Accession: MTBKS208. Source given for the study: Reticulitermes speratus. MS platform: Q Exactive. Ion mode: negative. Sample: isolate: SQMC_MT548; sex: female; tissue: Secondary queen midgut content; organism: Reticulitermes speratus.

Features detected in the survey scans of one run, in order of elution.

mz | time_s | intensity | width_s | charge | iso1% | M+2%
401.9242 | 3171 | 1.7e4 | 152 | - | - | -
610.2651 | 3171 | 1.6e4 | 50 | - | - | -
239.1283 | 3171 | 1.4e4 | 56 | - | - | -
227.8937 | 3172 | 2.0e4 | 27 | - | - | -
500.1748 | 3172 | 1.5e4 | 15 | - | - | -
502.0821 | 3172 | 1.4e4 | 56 | - | - | -
237.9298 | 3174 | 1.3e4 | 91 | - | - | -
503.9454 | 3176 | 1.4e4 | 30 | - | - | -
278.9023 | 3176 | 1.3e4 | 16 | - | - | -
328.8290 | 3179 | 1.7e4 | 18 | - | - | -
588.8537 | 3179 | 1.7e4 | 18 | - | - | -
334.9554 | 3179 | 1.6e4 | 33 | - | - | -
376.9632 | 3179 | 1.3e4 | 25 | - | - | -
343.0447 | 3181 | 1.6e4 | 191 | - | - | -
431.9957 | 3181 | 1.6e4 | 24 | - | - | -
348.8952 | 3183 | 1.4e4 | 29 | - | - | -
475.9452 | 3183 | 1.3e4 | 24 | - | - | -
728.6964 | 3185 | 1.3e4 | 31 | - | - | -
378.9804 | 3187 | 1.6e4 | 25 | - | - | -
341.1136 | 3188 | 1.7e4 | 13 | - | - | -
309.8946 | 3190 | 1.5e4 | 95 | - | - | -
348.8687 | 3192 | 1.4e4 | 27 | - | - | -
333.9391 | 3192 | 1.4e4 | 92 | - | - | -
281.0026 | 3194 | 1.5e4 | 66 | - | - | -
574.8228 | 3196 | 1.7e4 | 15 | - | - | -
340.2028 | 3196 | 1.6e4 | 26 | - | - | -
453.0031 | 3196 | 1.3e4 | 31 | - | - | -
340.8587 | 3198 | 2.3e4 | 25 | - | - | -
488.7543 | 3198 | 1.6e4 | 97 | - | - | -
314.9696 | 3198 | 1.5e4 | 57 | - | - | -
482.8376 | 3200 | 1.8e4 | 16 | - | - | -
244.9849 | 3200 | 1.6e4 | 81 | - | - | -
535.2256 | 3200 | 1.6e4 | 33 | - | - | -
475.9852 | 3200 | 1.6e4 | 62 | - | - | -
253.1442 | 3200 | 1.5e4 | 75 | - | - | -
410.8643 | 3200 | 1.3e4 | 40 | - | - | -
381.9995 | 3204 | 1.4e4 | 40 | - | - | -
500.1754 | 3204 | 1.4e4 | 20 | - | - | -
515.7706 | 3206 | 1.6e4 | 38 | - | - | -
331.9320 | 3206 | 1.4e4 | 51 | - | - | -
364.8692 | 3206 | 1.4e4 | 24 | - | - | -
613.7157 | 3207 | 2.2e4 | 36 | - | - | -
290.8534 | 3207 | 1.8e4 | 32 | - | - | -
343.0446 | 3207 | 1.4e4 | 30 | - | - | -
326.8295 | 3207 | 1.4e4 | 47 | - | - | -
506.0757 | 3210 | 1.9e4 | 31 | - | - | -
438.9280 | 3210 | 1.7e4 | 64 | - | - | -
374.9891 | 3212 | 1.5e4 | 12 | - | - | -
486.7869 | 3212 | 1.3e4 | 24 | - | - | -
512.7922 | 3214 | 1.3e4 | 29 | - | - | -
556.8395 | 3218 | 1.9e4 | 51 | - | - | -
307.0055 | 3218 | 1.4e4 | 34 | - | - | -
229.0712 | 3218 | 1.3e4 | 15 | - | - | -
356.0590 | 3218 | 1.3e4 | 47 | - | - | -
340.8541 | 3220 | 2.3e4 | 27 | - | - | -
426.8376 | 3220 | 1.8e4 | 29 | - | - | -
406.8461 | 3220 | 1.5e4 | 20 | - | - | -
350.9291 | 3220 | 1.4e4 | 78 | - | - | -
363.9185 | 3220 | 1.3e4 | 31 | - | - | -
343.0094 | 3222 | 1.6e4 | 51 | - | - | -
479.7407 | 3224 | 1.6e4 | 83 | - | - | -
381.9992 | 3225 | 1.6e4 | 13 | - | - | -
312.1717 | 3229 | 2.6e4 | 214 | - | - | -
504.8014 | 3229 | 2.1e4 | 40 | - | - | -
662.7113 | 3229 | 1.6e4 | 34 | - | - | -
471.8352 | 3229 | 1.6e4 | 12 | - | - | -
430.8947 | 3229 | 1.5e4 | 12 | - | - | -
486.7699 | 3229 | 1.4e4 | 16 | - | - | -
364.8689 | 3232 | 1.8e4 | 10 | - | - | -
340.8586 | 3234 | 2.6e4 | 14 | - | - | -
482.8374 | 3234 | 1.7e4 | 26 | - | - | -
569.8882 | 3234 | 1.6e4 | 29 | - | - | -
431.9955 | 3236 | 1.4e4 | 42 | - | - | -
332.8827 | 3238 | 1.4e4 | 116 | - | - | -
535.2256 | 3241 | 1.5e4 | 40 | - | - | -
399.9267 | 3245 | 2.1e4 | 157 | - | - | -
395.9264 | 3245 | 2.0e4 | 134 | - | - | -
498.1781 | 3245 | 1.9e4 | 32 | - | - | -
314.9697 | 3245 | 1.9e4 | 25 | - | - | -
434.8921 | 3245 | 1.8e4 | 43 | - | - | -
677.6982 | 3245 | 1.7e4 | 24 | - | - | -
256.9391 | 3245 | 1.7e4 | 41 | - | - | -
275.8790 | 3245 | 1.4e4 | 36 | - | - | -
300.0042 | 3249 | 1.7e4 | 89 | - | - | -
520.7749 | 3252 | 2.5e4 | 34 | - | - | -
466.8633 | 3252 | 2.0e4 | 66 | - | - | -
551.7453 | 3252 | 1.8e4 | 54 | - | - | -
378.9802 | 3252 | 1.5e4 | 33 | - | - | -
381.9995 | 3254 | 1.5e4 | 21 | - | - | -
515.7863 | 3255 | 1.9e4 | 103 | - | - | -
545.9919 | 3255 | 1.8e4 | 14 | - | - | -
454.7885 | 3255 | 1.6e4 | 14 | - | - | -
495.0506 | 3255 | 1.5e4 | 49 | - | - | -
248.9215 | 3261 | 2.0e4 | 127 | - | - | -
537.7467 | 3261 | 1.8e4 | 27 | - | - | -
382.8822 | 3261 | 1.5e4 | 24 | - | - | -
348.8687 | 3261 | 1.4e4 | 42 | - | - | -
376.9627 | 3261 | 1.4e4 | 12 | - | - | -
233.9462 | 3261 | 1.3e4 | 48 | - | - | -
430.8945 | 3263 | 2.0e4 | 29 | - | - | -
509.7958 | 3263 | 1.8e4 | 37 | - | - | -
383.8562 | 3263 | 1.4e4 | 27 | - | - | -
333.9389 | 3263 | 1.4e4 | 39 | - | - | -
460.0355 | 3263 | 1.3e4 | 20 | - | - | -
475.9849 | 3263 | 1.3e4 | 39 | - | - | -
588.0387 | 3263 | 1.3e4 | 27 | - | - | -
321.9070 | 3265 | 2.0e4 | 93 | - | - | -
486.7866 | 3265 | 1.6e4 | 19 | - | - | -
434.0355 | 3265 | 1.5e4 | 16 | - | - | -
282.9501 | 3267 | 1.9e4 | 53 | - | - | -
500.1746 | 3267 | 1.7e4 | 14 | - | - | -
441.9736 | 3267 | 1.4e4 | 19 | - | - | -
482.8378 | 3270 | 2.0e4 | 83 | - | - | -
427.9597 | 3270 | 1.8e4 | 31 | - | - | -
459.7814 | 3270 | 1.5e4 | 41 | - | - | -
490.7527 | 3270 | 1.5e4 | 25 | - | - | -
504.8011 | 3272 | 2.0e4 | 43 | - | - | -
584.7443 | 3272 | 1.9e4 | 95 | - | - | -
340.8591 | 3272 | 1.5e4 | 33 | - | - | -
453.0039 | 3274 | 2.1e4 | 17 | - | - | -
372.0070 | 3274 | 1.5e4 | 17 | - | - | -
231.1231 | 3274 | 1.4e4 | 103 | - | - | -
654.7193 | 3276 | 1.6e4 | 17 | - | - | -
515.7710 | 3278 | 1.8e4 | 20 | - | - | -
411.9521 | 3280 | 1.6e4 | 42 | - | - | -
514.8352 | 3280 | 1.4e4 | 15 | - | - | -
535.2255 | 3284 | 1.9e4 | 14 | - | - | -
515.7868 | 3284 | 1.4e4 | 25 | - | - | -
340.8539 | 3286 | 2.9e4 | 17 | - | - | -
326.8292 | 3286 | 2.9e4 | 10 | - | - | -
350.9101 | 3286 | 2.7e4 | 13 | - | - | -
613.7156 | 3286 | 2.7e4 | 10 | - | - | -
452.7886 | 3286 | 2.1e4 | 139 | - | - | -
482.7881 | 3286 | 2.0e4 | 14 | - | - | -
466.7920 | 3286 | 1.9e4 | 21 | - | - | -
537.7466 | 3286 | 1.9e4 | 17 | - | - | -
521.7720 | 3286 | 1.8e4 | 17 | - | - | -
274.8586 | 3286 | 1.6e4 | 15 | - | - | -
262.8578 | 3286 | 1.4e4 | 48 | - | - | -
378.9801 | 3286 | 1.3e4 | 13 | - | - | -
427.8788 | 3288 | 2.5e4 | 65 | - | - | -
728.6952 | 3288 | 2.5e4 | 19 | - | - | -
646.7124 | 3288 | 2.1e4 | 17 | - | - | -
553.8876 | 3288 | 1.9e4 | 17 | - | - | -
308.8572 | 3288 | 1.5e4 | 71 | - | - | -
349.9026 | 3288 | 1.4e4 | 23 | - | - | -
391.9134 | 3288 | 1.3e4 | 13 | - | - | -
305.9360 | 3291 | 3.1e4 | 23 | - | - | -
569.8894 | 3291 | 2.0e4 | 25 | - | - | -
397.9078 | 3291 | 2.0e4 | 132 | - | - | -
382.0584 | 3291 | 2.0e4 | 47 | - | - | -
381.9995 | 3291 | 1.6e4 | 35 | - | - | -
332.8828 | 3291 | 1.5e4 | 25 | - | - | -
539.7469 | 3291 | 1.4e4 | 15 | - | - | -
310.9932 | 3293 | 1.5e4 | 35 | - | - | -
381.8580 | 3293 | 1.3e4 | 43 | - | - | -
506.0757 | 3295 | 2.1e4 | 142 | - | - | -
641.7932 | 3295 | 2.1e4 | 52 | - | - | -
545.9919 | 3295 | 1.4e4 | 33 | - | - | -
351.8671 | 3295 | 1.4e4 | 101 | - | - | -
328.9836 | 3295 | 1.3e4 | 61 | - | - | -
610.2659 | 3297 | 1.9e4 | 14 | - | - | -
343.0447 | 3297 | 1.5e4 | 25 | - | - | -
229.8737 | 3297 | 1.3e4 | 25 | - | - | -
429.0584 | 3297 | 1.3e4 | 21 | - | - | -
293.1759 | 3299 | 3.1e4 | 147 | - | - | -
309.8945 | 3299 | 1.8e4 | 113 | - | - | -
395.9272 | 3299 | 1.6e4 | 10 | - | - | -
350.9290 | 3299 | 1.5e4 | 46 | - | - | -
429.0737 | 3301 | 3.1e4 | 29 | - | - | -
356.0590 | 3301 | 1.7e4 | 31 | - | - | -
541.7842 | 3301 | 1.7e4 | 27 | - | - | -
657.7151 | 3303 | 1.4e4 | 16 | - | - | -
484.7886 | 3305 | 3.1e4 | 16 | - | - | -
320.8635 | 3305 | 1.6e4 | 46 | - | - | -
290.8535 | 3305 | 1.6e4 | 68 | - | - | -
434.8179 | 3305 | 1.4e4 | 37 | - | - | -
362.9715 | 3305 | 1.4e4 | 13 | - | - | -
431.9953 | 3305 | 1.4e4 | 22 | - | - | -
362.8748 | 3307 | 3.7e4 | 18 | - | - | -
376.9630 | 3307 | 2.0e4 | 148 | - | - | -
378.9803 | 3307 | 1.8e4 | 14 | - | - | -
525.8427 | 3307 | 1.5e4 | 25 | - | - | -
391.8171 | 3307 | 1.4e4 | 29 | - | - | -
300.0043 | 3307 | 1.4e4 | 67 | - | - | -
372.0071 | 3309 | 2.6e4 | 44 | - | - | -
261.8507 | 3309 | 2.0e4 | 166 | - | - | -
331.8846 | 3309 | 1.3e4 | 35 | - | - | -
378.7779 | 3311 | 1.6e4 | 12 | - | - | -
546.8071 | 3311 | 1.4e4 | 18 | - | - | -
475.9854 | 3313 | 1.9e4 | 48 | - | - | -
323.0006 | 3313 | 1.4e4 | 47 | - | - | -
229.9200 | 3315 | 2.2e4 | 40 | - | - | -
316.8936 | 3315 | 1.3e4 | 21 | - | - | -
637.7022 | 3317 | 1.8e4 | 42 | - | - | -
324.9642 | 3317 | 1.7e4 | 201 | - | - | -
486.7703 | 3317 | 1.6e4 | 31 | - | - | -
600.9064 | 3317 | 1.3e4 | 18 | - | - | -
459.7817 | 3319 | 1.6e4 | 21 | - | - | -
430.8946 | 3319 | 1.6e4 | 52 | - | - | -
231.1232 | 3319 | 1.6e4 | 17 | - | - | -
270.9626 | 3319 | 1.6e4 | 15 | - | - | -
278.9871 | 3321 | 1.7e4 | 74 | - | - | -
323.8997 | 3321 | 1.6e4 | 13 | - | - | -
748.7777 | 3321 | 1.3e4 | 15 | - | - | -
374.9886 | 3321 | 1.3e4 | 19 | - | - | -
299.8657 | 3323 | 2.1e4 | 29 | - | - | -
483.7932 | 3323 | 1.8e4 | 17 | - | - | -
304.8692 | 3323 | 1.6e4 | 19 | - | - | -
316.9085 | 3323 | 1.4e4 | 13 | - | - | -
475.9454 | 3323 | 1.4e4 | 34 | - | - | -
498.1779 | 3325 | 2.6e4 | 40 | - | - | -
699.6712 | 3325 | 2.6e4 | 21 | - | - | -
468.0143 | 3325 | 2.1e4 | 116 | - | - | -
486.7868 | 3325 | 2.0e4 | 40 | - | - | -
399.9261 | 3325 | 1.8e4 | 14 | - | - | -
551.7455 | 3325 | 1.8e4 | 46 | - | - | -
464.0275 | 3325 | 1.4e4 | 21 | - | - | -
243.9526 | 3325 | 1.3e4 | 25 | - | - | -
514.8352 | 3328 | 1.9e4 | 28 | - | - | -
263.8659 | 3328 | 1.8e4 | 39 | - | - | -
311.9728 | 3328 | 1.7e4 | 121 | - | - | -
295.0429 | 3328 | 1.6e4 | 131 | - | - | -
348.8689 | 3328 | 1.6e4 | 13 | - | - | -
253.1441 | 3328 | 1.4e4 | 59 | - | - | -
450.8663 | 3330 | 2.3e4 | 241 | - | - | -
333.9392 | 3330 | 1.9e4 | 13 | - | - | -
274.8586 | 3330 | 1.4e4 | 11 | - | - | -
504.8013 | 3332 | 1.9e4 | 15 | - | - | -
569.7053 | 3332 | 1.7e4 | 30 | - | - | -
321.9640 | 3332 | 1.4e4 | 37 | - | - | -
416.0254 | 3334 | 2.2e4 | 128 | - | - | -
677.6988 | 3334 | 1.7e4 | 24 | - | - | -
460.0358 | 3334 | 1.4e4 | 29 | - | - | -
233.9461 | 3334 | 1.4e4 | 25 | - | - | -
600.9044 | 3337 | 2.0e4 | 15 | - | - | -
453.0031 | 3337 | 1.4e4 | 47 | - | - | -
281.0025 | 3339 | 1.4e4 | 63 | - | - | -
401.9237 | 3340 | 1.5e4 | 19 | - | - | -
348.8688 | 3340 | 1.4e4 | 13 | - | - | -
309.9418 | 3343 | 2.0e4 | 9 | - | - | -
380.9569 | 3343 | 1.8e4 | 113 | - | - | -
411.9523 | 3343 | 1.5e4 | 28 | - | - | -
383.8564 | 3343 | 1.4e4 | 17 | - | - | -
283.9467 | 3343 | 1.3e4 | 34 | - | - | -
488.7540 | 3345 | 2.5e4 | 41 | - | - | -
728.6953 | 3345 | 2.1e4 | 34 | - | - | -
320.8860 | 3347 | 1.8e4 | 34 | - | - | -
244.9849 | 3347 | 1.6e4 | 142 | - | - | -
541.7850 | 3349 | 2.3e4 | 47 | - | - | -
500.1752 | 3349 | 2.3e4 | 15 | - | - | -
433.0773 | 3349 | 2.2e4 | 72 | - | - | -
300.0041 | 3349 | 2.0e4 | 21 | - | - | -
452.2934 | 3351 | 2.4e4 | 13 | - | - | -
296.8819 | 3351 | 2.1e4 | 96 | - | - | -
378.9804 | 3351 | 1.8e4 | 30 | - | - | -
484.8342 | 3353 | 1.8e4 | 45 | - | - | -
368.0223 | 3353 | 1.7e4 | 23 | - | - | -
337.8616 | 3356 | 3.1e4 | 15 | - | - | -
399.9268 | 3356 | 1.6e4 | 30 | - | - | -
372.0071 | 3356 | 1.3e4 | 15 | - | - | -
379.8763 | 3356 | 1.3e4 | 10 | - | - | -
391.8168 | 3358 | 2.2e4 | 19 | - | - | -
646.7137 | 3358 | 2.1e4 | 51 | - | - | -
344.9785 | 3358 | 1.9e4 | 224 | - | - | -
498.0304 | 3358 | 1.7e4 | 36 | - | - | -
326.8461 | 3358 | 1.6e4 | 19 | - | - | -
395.1292 | 3358 | 1.3e4 | 17 | - | - | -
416.0255 | 3360 | 2.1e4 | 38 | - | - | -
616.7122 | 3360 | 1.5e4 | 42 | - | - | -
344.9451 | 3360 | 1.5e4 | 43 | - | - | -
343.0089 | 3362 | 2.1e4 | 32 | - | - | -
621.7284 | 3362 | 1.9e4 | 38 | - | - | -
231.9171 | 3362 | 1.8e4 | 49 | - | - | -
326.1871 | 3364 | 2.3e4 | 184 | - | - | -
358.8506 | 3364 | 1.9e4 | 57 | - | - | -
677.6985 | 3364 | 1.9e4 | 12 | - | - | -
777.6361 | 3364 | 1.8e4 | 25 | - | - | -
460.0359 | 3366 | 1.8e4 | 15 | - | - | -
351.8672 | 3366 | 1.5e4 | 27 | - | - | -
328.9838 | 3366 | 1.3e4 | 27 | - | - | -
544.7829 | 3368 | 1.7e4 | 19 | - | - | -
637.7024 | 3370 | 2.3e4 | 13 | - | - | -
662.7111 | 3370 | 2.3e4 | 38 | - | - | -
395.9264 | 3370 | 2.1e4 | 79 | - | - | -
466.7919 | 3370 | 1.7e4 | 25 | - | - | -
229.8735 | 3370 | 1.5e4 | 17 | - | - | -
459.7815 | 3370 | 1.5e4 | 19 | - | - | -
436.9291 | 3370 | 1.5e4 | 19 | - | - | -
441.9298 | 3372 | 3.2e4 | 31 | - | - | -
357.9777 | 3372 | 2.1e4 | 161 | - | - | -
243.9526 | 3374 | 2.4e4 | 57 | - | - | -
504.8012 | 3374 | 2.2e4 | 92 | - | - | -
514.8353 | 3374 | 1.6e4 | 29 | - | - | -
274.8587 | 3374 | 1.5e4 | 64 | - | - | -
364.9095 | 3376 | 2.5e4 | 111 | - | - | -
427.8792 | 3376 | 2.4e4 | 36 | - | - | -
349.9025 | 3376 | 1.9e4 | 15 | - | - | -
486.7868 | 3376 | 1.8e4 | 44 | - | - | -
373.9788 | 3376 | 1.7e4 | 38 | - | - | -
482.7888 | 3376 | 1.5e4 | 21 | - | - | -
475.9452 | 3376 | 1.4e4 | 13 | - | - | -
395.9410 | 3376 | 1.4e4 | 12 | - | - | -
311.9728 | 3378 | 2.2e4 | 17 | - | - | -
511.8385 | 3378 | 2.0e4 | 29 | - | - | -
484.8339 | 3378 | 1.9e4 | 17 | - | - | -
290.8535 | 3378 | 1.9e4 | 19 | - | - | -
237.9297 | 3378 | 1.7e4 | 142 | - | - | -
537.7474 | 3378 | 1.6e4 | 23 | - | - | -
539.7857 | 3378 | 1.3e4 | 17 | - | - | -
356.8300 | 3381 | 2.5e4 | 64 | - | - | -
504.7784 | 3381 | 2.3e4 | 23 | - | - | -
457.9137 | 3381 | 2.1e4 | 30 | - | - | -
309.9416 | 3381 | 1.8e4 | 31 | - | - | -
503.7816 | 3381 | 1.8e4 | 21 | - | - | -
356.0591 | 3381 | 1.7e4 | 49 | - | - | -
486.7701 | 3381 | 1.7e4 | 55 | - | - | -
391.9841 | 3381 | 1.6e4 | 15 | - | - | -
498.1781 | 3383 | 2.0e4 | 11 | - | - | -
512.7923 | 3383 | 1.9e4 | 66 | - | - | -
281.0026 | 3383 | 1.6e4 | 19 | - | - | -
539.7471 | 3383 | 1.5e4 | 42 | - | - | -
331.8845 | 3385 | 1.6e4 | 15 | - | - | -
344.9786 | 3385 | 1.5e4 | 26 | - | - | -
330.9580 | 3385 | 1.3e4 | 9 | - | - | -
544.8061 | 3387 | 3.0e4 | 29 | - | - | -
239.1282 | 3387 | 2.5e4 | 32 | - | - | -
535.2256 | 3387 | 2.5e4 | 19 | - | - | -
332.8829 | 3387 | 1.6e4 | 64 | - | - | -
289.9725 | 3387 | 1.3e4 | 36 | - | - | -
264.9342 | 3389 | 1.8e4 | 75 | - | - | -
495.0510 | 3389 | 1.7e4 | 26 | - | - | -
371.9980 | 3391 | 3.0e4 | 116 | - | - | -
464.0280 | 3391 | 2.7e4 | 33 | - | - | -
430.8948 | 3391 | 2.3e4 | 70 | - | - | -
277.1441 | 3393 | 3.3e4 | 244 | - | - | -
488.7547 | 3393 | 2.6e4 | 26 | - | - | -
541.7850 | 3393 | 2.4e4 | 28 | - | - | -
567.7931 | 3393 | 1.7e4 | 28 | - | - | -
235.9185 | 3393 | 1.6e4 | 23 | - | - | -
340.2023 | 3395 | 1.5e4 | 26 | - | - | -
452.7887 | 3398 | 2.4e4 | 89 | - | - | -
588.8538 | 3398 | 2.4e4 | 171 | - | - | -
434.0358 | 3398 | 1.9e4 | 30 | - | - | -
282.9511 | 3398 | 1.7e4 | 19 | - | - | -
290.8535 | 3398 | 1.6e4 | 13 | - | - | -
503.7815 | 3400 | 1.9e4 | 20 | - | - | -
397.9078 | 3400 | 1.9e4 | 106 | - | - | -
378.7777 | 3400 | 1.7e4 | 47 | - | - | -
517.7733 | 3400 | 1.7e4 | 24 | - | - | -
231.0870 | 3400 | 1.6e4 | 41 | - | - | -
333.9393 | 3400 | 1.5e4 | 22 | - | - | -
249.1491 | 3400 | 1.5e4 | 33 | - | - | -
411.9526 | 3402 | 2.0e4 | 47 | - | - | -
460.0357 | 3402 | 1.9e4 | 30 | - | - | -
391.8171 | 3402 | 1.4e4 | 19 | - | - | -
297.8687 | 3406 | 1.8e4 | 202 | - | - | -
369.8429 | 3409 | 3.2e4 | 132 | - | - | -
280.9826 | 3409 | 2.9e4 | 60 | - | - | -
659.7142 | 3409 | 2.6e4 | 30 | - | - | -
226.9624 | 3409 | 1.5e4 | 58 | - | - | -
728.6960 | 3411 | 2.3e4 | 62 | - | - | -
646.7138 | 3411 | 1.7e4 | 49 | - | - | -
282.9504 | 3413 | 2.4e4 | 39 | - | - | -
365.8836 | 3413 | 2.3e4 | 56 | - | - | -
299.8658 | 3413 | 2.0e4 | 35 | - | - | -
283.9467 | 3413 | 1.8e4 | 43 | - | - | -
534.2673 | 3413 | 1.3e4 | 13 | - | - | -
342.8768 | 3415 | 2.9e4 | 34 | - | - | -
496.0462 | 3415 | 2.5e4 | 28 | - | - | -
502.0820 | 3417 | 2.2e4 | 26 | - | - | -
567.7927 | 3417 | 2.0e4 | 15 | - | - | -
305.9360 | 3420 | 3.6e4 | 86 | - | - | -
613.7153 | 3420 | 3.2e4 | 41 | - | - | -
237.9298 | 3420 | 1.9e4 | 19 | - | - | -
231.0056 | 3420 | 1.4e4 | 19 | - | - | -
498.0306 | 3422 | 2.8e4 | 35 | - | - | -
427.8790 | 3422 | 2.6e4 | 67 | - | - | -
610.2649 | 3422 | 2.4e4 | 98 | - | - | -
380.9569 | 3422 | 2.4e4 | 77 | - | - | -
501.7522 | 3424 | 1.5e4 | 21 | - | - | -
434.8185 | 3426 | 1.7e4 | 19 | - | - | -
381.9997 | 3426 | 1.5e4 | 52 | - | - | -
554.7424 | 3426 | 1.4e4 | 13 | - | - | -
320.8638 | 3426 | 1.4e4 | 21 | - | - | -
251.9820 | 3428 | 2.7e4 | 160 | - | - | -
391.0309 | 3428 | 2.0e4 | 60 | - | - | -
466.9762 | 3428 | 1.9e4 | 15 | - | - | -
547.8048 | 3428 | 1.8e4 | 17 | - | - | -
295.0431 | 3428 | 1.6e4 | 37 | - | - | -
894.5636 | 3428 | 1.6e4 | 15 | - | - | -
471.8354 | 3428 | 1.5e4 | 28 | - | - | -
305.8603 | 3430 | 3.6e4 | 43 | - | - | -
480.9890 | 3430 | 3.0e4 | 238 | - | - | -
274.8897 | 3430 | 2.7e4 | 75 | - | - | -
290.8535 | 3430 | 1.9e4 | 141 | - | - | -
395.9418 | 3430 | 1.5e4 | 17 | - | - | -
273.9181 | 3432 | 3.6e4 | 160 | - | - | -
314.9692 | 3432 | 2.2e4 | 98 | - | - | -
348.8689 | 3432 | 1.7e4 | 32 | - | - | -
